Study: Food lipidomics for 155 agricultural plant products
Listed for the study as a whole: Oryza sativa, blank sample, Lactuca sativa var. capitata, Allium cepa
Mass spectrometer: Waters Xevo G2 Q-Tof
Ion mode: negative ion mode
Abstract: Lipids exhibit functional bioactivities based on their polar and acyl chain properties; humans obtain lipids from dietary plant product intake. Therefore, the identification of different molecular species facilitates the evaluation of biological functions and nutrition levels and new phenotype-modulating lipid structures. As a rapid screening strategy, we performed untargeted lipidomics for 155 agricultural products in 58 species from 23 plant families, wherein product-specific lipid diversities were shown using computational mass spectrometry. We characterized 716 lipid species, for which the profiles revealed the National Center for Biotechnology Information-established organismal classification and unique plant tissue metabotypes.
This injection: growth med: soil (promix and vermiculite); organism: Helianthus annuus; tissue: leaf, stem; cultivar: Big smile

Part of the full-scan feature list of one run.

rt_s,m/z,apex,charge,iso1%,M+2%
573,939.5346,2.5e2,-,-,-
573,730.4245,1.7e2,-,-,-
573,938.5185,2.0e2,-,-,-
574,142.8829,3.2e2,-,-,-
574,729.4130,2.4e2,-,-,-
574,130.0409,2.0e2,-,-,-
574,673.4673,5.3e2,-,-,-
574,672.4622,5.6e2,-,-,-
574,758.4722,2.0e2,-,-,-
574,197.8062,1.9e2,-,-,-
574,148.0496,1.9e2,-,-,-
574,691.4399,3.3e2,-,-,-
576,673.4834,3.9e2,-,-,-
576,937.5434,1.7e2,-,-,-
577,144.8815,3.7e2,-,-,-
577,692.4436,2.7e2,-,-,-
577,698.4803,3.5e2,-,-,-
577,769.4252,2.2e2,-,-,-
577,219.8481,1.8e2,-,-,-
577,842.5739,1.6e2,-,-,-
577,322.7186,1.8e2,-,-,-
578,756.4496,2.8e2,-,-,-
578,111.0187,1.7e2,-,-,-
578,698.4879,2.4e2,-,-,-
578,195.8125,2.1e2,-,-,-
578,201.9619,2.1e2,-,-,-
578,485.2849,1.6e2,-,-,-
578,794.4100,4.1e2,-,-,-
578,729.3990,2.5e2,-,-,-
578,699.4992,2.4e2,-,-,-
578,136.0466,2.2e2,-,-,-
578,101.9322,2.0e2,-,-,-
579,137.0120,1.6e2,-,-,-
579,696.4682,7.0e2,-,-,-
579,159.9769,1.9e2,-,-,-
579,696.4816,5.6e2,-,-,-
579,815.4112,3.0e2,-,-,-
579,134.0389,2.0e2,-,-,-
580,144.8780,5.0e2,-,-,-
580,123.0545,2.7e2,-,-,-
